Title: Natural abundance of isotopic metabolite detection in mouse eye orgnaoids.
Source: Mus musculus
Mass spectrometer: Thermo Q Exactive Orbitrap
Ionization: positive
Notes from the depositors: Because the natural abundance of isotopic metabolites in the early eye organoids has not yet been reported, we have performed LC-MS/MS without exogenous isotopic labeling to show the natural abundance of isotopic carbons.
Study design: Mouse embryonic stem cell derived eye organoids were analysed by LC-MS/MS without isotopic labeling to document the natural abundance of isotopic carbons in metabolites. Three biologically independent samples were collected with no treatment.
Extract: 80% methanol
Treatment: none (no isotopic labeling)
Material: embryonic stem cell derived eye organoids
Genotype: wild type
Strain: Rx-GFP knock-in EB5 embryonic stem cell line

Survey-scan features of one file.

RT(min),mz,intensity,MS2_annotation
7.71,181.028,1.3e6,
7.71,158.117,1.2e6,
7.71,214.092,7.9e5,
7.73,86.096,6.5e7,C5H12N+
7.73,165.051,8.7e6,
7.73,132.097,4.3e6,
7.73,87.100,3.5e6,
7.73,416.259,1.9e6,
7.73,129.139,1.7e6,
7.73,176.066,1.2e6,
7.73,147.168,9.7e5,
7.76,132.106,3.0e6,
7.76,132.110,8.2e5,
7.81,90.091,3.2e6,
7.81,173.128,2.6e6,
7.81,105.042,9.9e5,
7.87,86.096,5.6e7,C5H12N+
7.87,104.107,3.9e6,
7.87,133.099,1.3e6,
7.87,221.092,1.0e6,
7.87,284.098,8.6e5,C10H14N5O5+
7.90,146.165,1.3e7,spermidine; C7H19N3 [M+H]+
7.90,322.054,3.1e6,
7.90,306.080,1.0e6,
7.95,86.096,5.3e7,
7.95,90.055,9.0e6,
8.00,90.091,3.4e6,
8.03,132.098,1.4e6,
8.08,77.070,1.4e7,
8.08,83.060,8.6e6,
8.08,200.164,2.0e6,C11H22NO2+
8.11,90.091,3.2e6,
8.11,130.097,2.0e6,
8.14,104.053,2.6e6,
8.17,150.058,8.0e7,Methionine; C5H11NO2S [M+H]+
8.17,133.032,1.3e7,
8.19,104.107,1.7e7,C5H14NO [M]+
8.19,123.055,1.1e7,C6H6N2O [M+H]+
8.19,151.061,4.3e6,
8.19,215.223,2.2e6,
8.22,72.081,7.8e6,
8.22,162.076,8.1e5,
8.25,139.086,1.8e6,
8.30,86.096,1.0e7,C5H12N+
8.36,118.081,1.2e6,
8.38,104.107,6.4e7,C5H14NO [M]+
8.38,83.060,8.8e6,
8.38,90.091,3.4e6,
8.38,136.062,3.3e6,
8.41,72.081,2.6e7,
8.44,77.070,1.3e7,
8.44,118.083,1.3e6,
8.44,182.074,9.0e5,
8.44,182.073,8.3e5,
8.46,118.086,1.8e8,C5H12NO2+
8.46,182.081,1.1e8,C9H12NO3+
8.46,104.107,1.1e8,C5H14NO+
8.46,72.081,2.9e7,
8.46,165.054,1.2e7,C9H9O3+
8.46,136.075,1.1e7,C8H10NO+
8.46,123.044,2.9e6,
8.46,147.044,1.2e6,
8.46,119.049,9.6e5,
8.46,226.045,7.8e5,
8.49,114.066,1.2e7,C4H8N3O+
8.49,119.089,9.8e6,
8.49,182.090,7.9e5,
8.52,90.055,9.2e6,
8.52,159.113,1.9e6,
8.52,206.077,1.3e6,
8.57,104.110,1.4e6,
8.60,73.084,1.2e6,
8.60,118.090,9.9e5,
8.63,70.065,7.9e6,
8.63,90.091,3.5e6,
8.63,186.149,2.2e6,C10H20NO2+
8.63,241.103,1.2e6,
8.63,104.111,1.1e6,
8.65,104.107,1.8e8,
8.65,77.070,1.5e7,
8.65,118.082,1.1e6,
8.65,144.102,8.0e5,
8.71,90.091,4.1e6,
8.74,116.075,1.8e6,
8.76,123.055,1.1e7,
8.76,118.077,8.8e5,
8.79,86.096,5.5e6,C5H12N+
8.79,84.044,2.1e6,
8.79,116.074,1.7e6,
8.79,116.076,8.7e5,
8.82,72.081,1.6e7,
8.82,90.055,8.5e6,
8.82,116.066,1.8e6,
8.84,83.060,7.9e6,
8.84,119.089,4.0e6,
8.87,77.070,1.3e7,
8.93,70.065,1.2e7,
8.93,116.066,1.7e6,
8.95,116.071,2.4e8,C5H10NO2+
8.95,117.074,1.4e7,
